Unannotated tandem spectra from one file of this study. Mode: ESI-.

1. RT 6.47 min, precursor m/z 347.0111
HIGH (20-100%):
59.0139,101.0020,141.0170,183.0051
MID (5-20%):
265.0082
LOW (0-5%):
78.9591,112.9859,223.0192,306.9811,326.9873

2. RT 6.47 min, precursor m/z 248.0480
HIGH (20-100%):
248.0468
MID (5-20%):
82.9610,166.0957,184.0020
LOW (0-5%):
59.0140,79.9574,81.9533,168.0999,177.0398,227.9974

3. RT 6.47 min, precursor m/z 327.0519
HIGH (20-100%):
245.0490
LOW (0-5%):
80.9652,162.9031,164.0841,165.0920,266.9892,267.0308,286.1148

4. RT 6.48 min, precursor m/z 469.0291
HIGH (20-100%):
59.0139,141.0171,170.0738,185.0972,217.0032,387.0765
MID (5-20%):
174.9924,223.0202,305.0230,328.0631

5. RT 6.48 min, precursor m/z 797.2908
HIGH (20-100%):
78.9591,141.0170,507.6111,797.2912
MID (5-20%):
59.0139,116.9725,140.0121,486.0899,607.6644,735.7872

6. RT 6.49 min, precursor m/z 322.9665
HIGH (20-100%):
116.9726,158.9608
MID (5-20%):
76.9577,198.9987,219.0056,240.9638,262.9940,263.1259,282.9815,283.0007

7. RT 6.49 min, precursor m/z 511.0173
HIGH (20-100%):
141.0170,183.0051,265.0083,347.0112
MID (5-20%):
59.0139,101.0021,223.0200,335.2226
LOW (0-5%):
113.0245,492.9778

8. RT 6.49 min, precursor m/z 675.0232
HIGH (20-100%):
141.0170,183.0051,265.0082,347.0112
MID (5-20%):
59.0139,121.0295,209.0453,223.0202,429.0139,593.1310

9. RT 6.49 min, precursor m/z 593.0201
HIGH (20-100%):
141.0171,183.0052,265.0083,347.0113
MID (5-20%):
59.0139,101.0021,223.0205,429.0148
LOW (0-5%):
113.0248,305.0236

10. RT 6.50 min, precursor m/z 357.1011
HIGH (20-100%):
79.9574,192.9587,357.1006
MID (5-20%):
121.0294,217.0031,233.1549,243.0331,245.0491
LOW (0-5%):
277.1640,297.1014

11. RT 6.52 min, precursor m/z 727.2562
HIGH (20-100%):
727.2558
MID (5-20%):
140.0119,599.1358,696.7311
LOW (0-5%):
78.9591,141.0171,255.2331,577.6155,599.6381,608.1424

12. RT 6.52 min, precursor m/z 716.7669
HIGH (20-100%):
59.0140,78.9591,141.0169,183.0051,265.0081,306.9965,347.0111,388.9988,471.0023,716.7635

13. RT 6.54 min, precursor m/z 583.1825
HIGH (20-100%):
583.1833
MID (5-20%):
96.9603
LOW (0-5%):
59.0138,116.9722,185.0977,254.9471,285.1248,296.7583,337.0600,418.9516

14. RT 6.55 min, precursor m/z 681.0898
HIGH (20-100%):
141.0170,170.0738,183.0054,185.0972,311.0904,347.0611,353.0786,435.0821,517.1351
MID (5-20%):
265.0083

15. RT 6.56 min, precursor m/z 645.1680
HIGH (20-100%):
170.0737,185.0972,311.0900,481.1636
MID (5-20%):
141.0173
LOW (0-5%):
152.9435,169.0665,229.0869,316.9492,398.9487

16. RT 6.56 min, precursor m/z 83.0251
HIGH (20-100%):
83.0251
LOW (0-5%):
68.0017

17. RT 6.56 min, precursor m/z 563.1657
HIGH (20-100%):
170.0739,185.0974,311.0900,481.1635
MID (5-20%):
152.9440,234.9470
LOW (0-5%):
229.0872,240.8625,316.9503,398.9525

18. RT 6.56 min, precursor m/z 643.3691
HIGH (20-100%):
643.3690
LOW (0-5%):
65.9026,92.9281,184.1547,217.0046,316.7240,360.7650,456.1748,536.8930,584.1455

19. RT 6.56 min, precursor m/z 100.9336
HIGH (20-100%):
100.9336
LOW (0-5%):
99.9259

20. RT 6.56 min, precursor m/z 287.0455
HIGH (20-100%):
74.9620,170.0738,185.0973,287.0457
MID (5-20%):
228.0325
LOW (0-5%):
158.0374,169.0656,226.9940,229.0871,266.9878

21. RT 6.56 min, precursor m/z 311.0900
HIGH (20-100%):
170.0738,185.0972
MID (5-20%):
311.0902
LOW (0-5%):
59.0139,74.0248,158.0375,169.0658,229.0870

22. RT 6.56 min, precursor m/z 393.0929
HIGH (20-100%):
170.0738,185.0972,311.0902
MID (5-20%):
59.0139,141.0170,229.0871
LOW (0-5%):
99.0062,169.0657,217.0031,219.1023

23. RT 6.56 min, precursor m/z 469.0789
HIGH (20-100%):
59.0139,141.0170,170.0739,185.0973,217.0031,387.0764
MID (5-20%):
223.0199,305.0236,328.0629
LOW (0-5%):
174.9927

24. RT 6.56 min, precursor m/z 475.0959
HIGH (20-100%):
170.0738,185.0973,311.0902
MID (5-20%):
59.0139,141.0171,229.0871
LOW (0-5%):
74.0248,85.0295,152.9435,400.2576

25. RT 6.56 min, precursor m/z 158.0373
HIGH (20-100%):
158.0372
LOW (0-5%):
100.9336,130.0424

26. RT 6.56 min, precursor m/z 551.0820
HIGH (20-100%):
141.0171,387.0765
MID (5-20%):
59.0139,185.0970,217.0031,223.0198,305.0240,328.0626
LOW (0-5%):
170.0738,223.0952

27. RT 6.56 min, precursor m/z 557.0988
HIGH (20-100%):
141.0170,170.0738,185.0972,311.0902,498.1362
MID (5-20%):
59.0139
LOW (0-5%):
61.9062,229.0867,345.0659,393.0924

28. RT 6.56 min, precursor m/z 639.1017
HIGH (20-100%):
141.0168,170.0737,185.0970,311.0898,387.0761,557.1488
MID (5-20%):
59.0139,387.1847,393.0935,498.1357

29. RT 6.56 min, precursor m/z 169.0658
HIGH (20-100%):
169.0659

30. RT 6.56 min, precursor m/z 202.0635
HIGH (20-100%):
59.0139,159.0454,159.8940,202.0637
MID (5-20%):
60.0173,79.9575,116.9287,158.0371,160.8928,187.0399

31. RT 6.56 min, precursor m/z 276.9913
HIGH (20-100%):
176.9295,192.9893,194.9282,194.9397,194.9557,256.9843,276.9909
MID (5-20%):
94.9252,236.9979,257.0033

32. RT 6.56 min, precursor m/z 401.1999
HIGH (20-100%):
59.0139,154.9408,236.9441,236.9920,401.1999
MID (5-20%):
141.0171,176.9881,194.9817,318.9465,318.9982

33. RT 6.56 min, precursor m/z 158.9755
HIGH (20-100%):
100.9336
MID (5-20%):
115.9208,158.9757
LOW (0-5%):
116.9288

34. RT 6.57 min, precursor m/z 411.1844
HIGH (20-100%):
96.9602,411.1851

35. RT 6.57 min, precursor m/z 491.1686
HIGH (20-100%):
217.0848,261.0745
MID (5-20%):
195.1027,239.0927
LOW (0-5%):
75.0088,85.0296,113.0246,151.1133,152.9959,163.0740

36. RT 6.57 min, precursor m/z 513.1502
HIGH (20-100%):
217.0846,261.0745,513.1509
MID (5-20%):
170.0737,185.0972
LOW (0-5%):
57.0174,113.0245,163.0741,239.0921,469.1614

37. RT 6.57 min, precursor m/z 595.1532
HIGH (20-100%):
217.0845,261.0745,343.0773,513.1506
MID (5-20%):
170.0740,185.0973
LOW (0-5%):
57.0174,183.0056,279.2319,591.6792

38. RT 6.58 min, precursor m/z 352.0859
HIGH (20-100%):
272.1295,352.0864

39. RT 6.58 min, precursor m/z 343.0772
HIGH (20-100%):
217.0847,261.0745
MID (5-20%):
343.0778
LOW (0-5%):
113.0246,163.0741

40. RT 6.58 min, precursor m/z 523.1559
HIGH (20-100%):
195.1028,217.0849,239.0926,261.0745,523.1559
MID (5-20%):
151.1129
LOW (0-5%):
181.0538,276.9413,358.8914,358.9370

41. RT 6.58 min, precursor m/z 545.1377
HIGH (20-100%):
217.0846,261.0745,545.1379
MID (5-20%):
217.0030,299.0064,501.1481
LOW (0-5%):
163.0743,170.0736,299.0807,387.0778

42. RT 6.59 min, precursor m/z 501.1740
HIGH (20-100%):
217.0846,239.0925,261.0745,293.0709,337.0606,419.0635
MID (5-20%):
195.1029
LOW (0-5%):
113.0244,163.0742,405.2628

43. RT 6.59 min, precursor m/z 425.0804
HIGH (20-100%):
217.0847,261.0746,343.0776
LOW (0-5%):
96.9600,381.1748

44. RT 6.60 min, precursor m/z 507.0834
HIGH (20-100%):
261.0745,343.0775
MID (5-20%):
217.0848,331.1916,425.0802,463.1435
LOW (0-5%):
59.0140,113.0246,141.0175,404.1291

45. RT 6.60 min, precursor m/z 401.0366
HIGH (20-100%):
154.9410,217.0844,261.0747,319.0328
MID (5-20%):
59.0140,116.9286,176.9883,236.9442,236.9710,236.9923

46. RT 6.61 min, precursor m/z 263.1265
HIGH (20-100%):
74.0248,181.0541,263.1264
MID (5-20%):
96.9601
LOW (0-5%):
217.1210,222.9997,235.1321,237.1473,242.9879,243.0058

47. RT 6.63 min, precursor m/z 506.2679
HIGH (20-100%):
448.3073,506.2656
MID (5-20%):
74.0248,176.9884
LOW (0-5%):
177.9919,258.9913,259.9951,279.8079,281.2488,340.9949

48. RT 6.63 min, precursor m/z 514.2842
HIGH (20-100%):
514.2844
LOW (0-5%):
57.1434,61.9885,143.9916

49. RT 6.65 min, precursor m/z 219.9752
HIGH (20-100%):
61.9884,219.9754
MID (5-20%):
59.0139
LOW (0-5%):
63.9625,72.9432,126.0118,128.0086,174.0186,175.9855,177.9885

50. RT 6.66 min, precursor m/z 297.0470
HIGH (20-100%):
297.0472
MID (5-20%):
149.0097,264.9846,281.0160
LOW (0-5%):
214.8969,223.0291,256.9844,276.9906,282.9955

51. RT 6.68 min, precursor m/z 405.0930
HIGH (20-100%):
59.0139,116.9726,241.0871,323.0902
MID (5-20%):
141.0172,158.9609
LOW (0-5%):
167.0868,217.0033,324.9903,331.1925

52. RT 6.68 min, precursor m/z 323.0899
HIGH (20-100%):
59.0138,241.0870
MID (5-20%):
116.9726,167.0866,323.0902
LOW (0-5%):
76.9576,158.9606

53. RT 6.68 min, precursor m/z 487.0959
HIGH (20-100%):
59.0139,116.9726,141.0170,158.9609,240.9642,241.0870,322.9665,323.0903
MID (5-20%):
76.9577,183.0055

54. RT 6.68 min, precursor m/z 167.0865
HIGH (20-100%):
167.0865
LOW (0-5%):
68.9958,165.0711

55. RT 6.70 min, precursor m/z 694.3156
HIGH (20-100%):
448.3073,530.3100
MID (5-20%):
59.0139,69.9966,116.9726,118.9696,141.0169,326.1287,335.0984

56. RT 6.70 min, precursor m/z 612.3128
HIGH (20-100%):
448.3068,530.3094
MID (5-20%):
74.0248
LOW (0-5%):
59.0139,127.0114,141.0169,239.1189,412.2137,422.9749,470.2905

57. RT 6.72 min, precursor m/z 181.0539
HIGH (20-100%):
96.9601,181.0541

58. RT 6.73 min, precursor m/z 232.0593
HIGH (20-100%):
232.0594
MID (5-20%):
96.9602
LOW (0-5%):
59.0139,187.9889

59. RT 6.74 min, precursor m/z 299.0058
HIGH (20-100%):
59.0139,217.0031
MID (5-20%):
174.9926,241.0872,282.9955
LOW (0-5%):
92.9281,96.9602,167.0866,179.0385,266.9817

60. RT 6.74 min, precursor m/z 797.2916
HIGH (20-100%):
78.9590,507.6104,797.2905
MID (5-20%):
61.9883,119.9471,140.0113,141.0170,508.1126,736.2926,767.2657
